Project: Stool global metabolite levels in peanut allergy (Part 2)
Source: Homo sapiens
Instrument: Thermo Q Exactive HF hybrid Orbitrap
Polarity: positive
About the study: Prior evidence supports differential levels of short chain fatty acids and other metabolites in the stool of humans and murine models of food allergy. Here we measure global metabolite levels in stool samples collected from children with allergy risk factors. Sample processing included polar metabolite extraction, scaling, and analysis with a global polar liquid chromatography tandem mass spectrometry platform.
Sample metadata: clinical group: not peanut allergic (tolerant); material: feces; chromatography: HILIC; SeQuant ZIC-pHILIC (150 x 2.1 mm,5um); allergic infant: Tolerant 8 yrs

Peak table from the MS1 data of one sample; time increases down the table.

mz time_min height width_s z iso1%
192.0689 7.72 1.2e5 9 - -
311.1613 7.72 1.2e5 43 - -
298.1275 7.72 1.1e5 42 - -
189.1236 7.75 5.7e5 17 - -
171.0769 7.75 5.6e5 12 - -
272.1116 7.75 4.5e5 48 - -
134.0603 7.75 4.2e5 9 - -
220.1546 7.75 4.2e5 18 - -
213.0867 7.75 3.8e5 20 - -
236.1841 7.75 3.3e5 21 - -
196.0834 7.75 3.2e5 14 - -
254.1010 7.75 2.9e5 30 - -
208.7745 7.75 2.7e5 10 - -
305.1692 7.75 2.5e5 10 - -
200.1286 7.75 2.4e5 16 - -
258.1347 7.75 2.2e5 18 - -
212.1032 7.75 2.2e5 28 - -
150.0776 7.75 2.1e5 10 - -
148.0429 7.75 2.0e5 9 - -
184.0610 7.75 1.8e5 10 - -
211.1167 7.75 1.8e5 14 - -
350.1584 7.75 1.6e5 9 - -
325.1772 7.75 1.5e5 18 - -
187.1162 7.75 1.5e5 15 - -
306.1893 7.75 1.4e5 17 - -
201.0764 7.75 1.4e5 8 - -
185.0716 7.75 1.3e5 12 - -
219.1343 7.78 5.9e5 11 - -
213.0985 7.78 4.1e5 28 - -
232.0809 7.78 3.8e5 12 - -
232.0821 7.78 3.7e5 11 - -
267.0962 7.78 3.7e5 16 - -
232.1301 7.78 3.6e5 24 - -
208.0953 7.78 3.4e5 17 - -
207.3497 7.78 3.4e5 11 - -
258.0960 7.78 3.3e5 17 - -
287.1247 7.78 2.9e5 14 - -
208.0908 7.78 2.7e5 14 - -
340.1568 7.78 2.6e5 24 - -
285.1080 7.78 2.5e5 12 - -
225.0870 7.78 2.5e5 16 - -
211.1182 7.78 2.5e5 15 - -
148.0396 7.78 2.1e5 15 - -
198.0223 7.78 1.9e5 11 - -
246.0159 7.78 1.8e5 9 - -
305.1724 7.78 1.8e5 18 - -
238.1296 7.78 1.7e5 23 - -
128.0709 7.78 1.7e5 14 - -
268.1169 7.78 1.6e5 7 - -
300.3455 7.78 1.4e5 15 - -
217.0901 7.78 1.4e5 11 - -
236.0912 7.78 1.4e5 12 - -
300.1451 7.78 1.3e5 32 - -
329.1459 7.78 1.3e5 7 - -
291.1171 7.78 1.1e5 16 - -
243.1329 7.81 5.3e5 18 - -
208.7760 7.81 3.1e5 14 - -
266.1738 7.81 2.4e5 18 - -
234.0972 7.81 2.4e5 72 - -
287.1224 7.81 2.3e5 33 - -
289.1184 7.81 2.1e5 12 - -
209.1281 7.81 2.1e5 17 - -
131.0896 7.81 1.8e5 7 - -
219.0976 7.81 1.7e5 15 - -
203.1282 7.81 1.6e5 12 - -
294.0942 7.81 1.4e5 11 - -
253.1187 7.81 1.4e5 11 - -
256.0808 7.81 1.4e5 19 - -
202.0709 7.81 1.4e5 15 - -
141.0960 7.81 1.3e5 9 - -
123.0557 7.84 5.9e5 14 - -
299.1250 7.84 5.8e5 17 1 19
299.1224 7.84 5.3e5 18 1 21
415.1114 7.84 4.9e5 15 1 35
258.2073 7.84 4.7e5 21 - -
260.1481 7.84 3.7e5 19 - -
261.0959 7.84 3.7e5 24 - -
271.0677 7.84 3.6e5 15 - -
267.0986 7.84 3.5e5 16 - -
204.1233 7.84 3.1e5 22 - -
132.0660 7.84 3.0e5 11 - -
224.0910 7.84 3.0e5 16 - -
216.1230 7.84 2.8e5 16 - -
203.1390 7.84 2.6e5 7 - -
290.1222 7.84 2.5e5 25 - -
196.0610 7.84 2.4e5 27 - -
348.1748 7.84 2.4e5 17 - -
194.0849 7.84 1.8e5 13 - -
210.0760 7.84 1.7e5 8 - -
260.1616 7.84 1.7e5 12 - -
291.0714 7.84 1.7e5 18 - -
208.7195 7.84 1.6e5 14 - -
201.1238 7.84 1.4e5 11 - -
243.1349 7.87 5.3e5 20 - -
348.1458 7.87 5.0e5 16 1 14
348.1425 7.87 4.6e5 18 1 15
258.2051 7.87 4.6e5 23 - -
415.1156 7.87 4.1e5 14 1 42
134.0606 7.87 3.4e5 11 - -
203.1031 7.87 3.4e5 26 - -
271.0699 7.87 3.3e5 15 - -
220.1549 7.87 3.0e5 12 - -
202.1078 7.87 2.8e5 35 - -
232.1282 7.87 2.8e5 23 - -
254.1035 7.87 2.7e5 41 - -
271.1277 7.87 2.6e5 18 - -
227.0718 7.87 2.6e5 9 - -
211.1083 7.87 2.3e5 16 - -
291.0684 7.87 2.3e5 16 - -
308.1352 7.87 2.2e5 15 - -
241.1169 7.87 2.2e5 25 - -
227.1035 7.87 2.1e5 34 - -
214.0715 7.87 2.0e5 28 - -
322.1381 7.87 1.9e5 19 - -
228.0327 7.87 1.8e5 14 - -
214.0704 7.87 1.8e5 24 - -
207.4049 7.87 1.8e5 14 - -
86.0607 7.87 1.7e5 10 - -
363.1566 7.87 1.7e5 7 - -
313.1389 7.87 1.5e5 13 - -
258.1443 7.87 1.4e5 22 - -
261.1439 7.87 1.3e5 11 - -
433.1207 7.87 1.3e5 13 - -
246.0980 7.87 1.3e5 11 - -
207.1063 7.87 1.2e5 26 - -
208.0209 7.87 1.2e5 11 - -
217.1187 7.90 6.5e5 25 - -
214.1074 7.90 4.4e5 30 - -
188.1285 7.90 4.3e5 27 - -
221.1123 7.90 2.7e5 15 - -
204.1390 7.90 2.5e5 14 - -
322.1409 7.90 2.3e5 13 - -
207.9522 7.90 2.2e5 19 - -
211.1073 7.90 1.9e5 22 - -
283.1395 7.90 1.7e5 18 - -
296.1327 7.90 1.5e5 59 - -
180.0869 7.90 1.5e5 13 - -
208.1191 7.90 1.4e5 14 - -
142.0504 7.90 1.4e5 11 - -
283.1302 7.90 1.3e5 15 - -
273.1079 7.90 1.2e5 11 - -
346.1741 7.92 4.2e5 23 - -
221.1140 7.92 3.4e5 13 - -
84.0450 7.92 2.0e5 24 - -
270.0904 7.92 2.0e5 21 - -
378.1741 7.92 1.9e5 20 - -
167.0819 7.92 1.9e5 25 - -
348.1783 7.92 1.8e5 25 - -
156.0660 7.92 1.6e5 9 - -
325.1737 7.92 1.6e5 14 - -
215.1389 7.92 1.4e5 28 - -
163.0797 7.92 1.4e5 16 - -
266.1765 7.92 1.3e5 9 - -
270.1446 7.92 1.1e5 9 - -
150.0553 7.92 1.1e5 16 - -
166.6185 7.92 1.1e5 9 - -
175.1081 7.94 5.6e5 16 - -
236.1142 7.94 5.3e5 11 - -
245.1486 7.94 5.1e5 33 - -
208.1169 7.94 4.8e5 9 - -
346.1704 7.94 4.6e5 22 - -
192.1230 7.94 4.4e5 13 - -
244.1190 7.94 3.8e5 36 - -
211.0687 7.94 3.8e5 18 - -
218.1384 7.94 3.7e5 8 - -
153.0663 7.94 3.2e5 14 - -
178.1077 7.94 3.1e5 24 - -
214.0907 7.94 2.8e5 10 - -
137.0271 7.94 2.8e5 10 - -
171.1495 7.94 2.8e5 15 - -
271.1302 7.94 2.5e5 9 - -
289.1201 7.94 2.0e5 19 - -
191.1031 7.94 1.9e5 12 - -
289.1392 7.94 1.9e5 6 - -
242.1126 7.94 1.7e5 19 - -
253.1307 7.94 1.6e5 15 - -
189.0952 7.94 1.6e5 16 - -
152.1285 7.94 1.6e5 16 - -
342.2000 7.94 1.6e5 15 - -
251.1033 7.94 1.3e5 15 - -
238.1084 7.94 1.2e5 5 - -
208.1700 7.94 1.2e5 6 - -
310.1481 7.94 1.2e5 31 - -
337.1392 7.94 1.1e5 33 - -
107.8800 7.94 1.1e5 25 - -
233.1015 7.94 1.0e5 4 - -
236.1129 7.97 4.9e5 28 - -
214.1080 7.97 4.7e5 8 - -
84.0814 7.97 3.4e5 27 - -
204.0335 7.97 2.8e5 15 - -
180.0658 7.97 2.6e5 18 - -
178.0536 7.97 2.0e5 12 - -
290.1691 7.97 2.0e5 10 - -
201.1119 7.97 1.9e5 7 - -
342.1963 7.97 1.6e5 12 - -
223.1075 7.97 1.5e5 22 - -
81.0536 7.97 1.4e5 14 - -
413.1193 7.97 1.3e5 15 - -
210.0763 7.97 1.3e5 10 - -
130.0596 7.97 1.3e5 16 - -
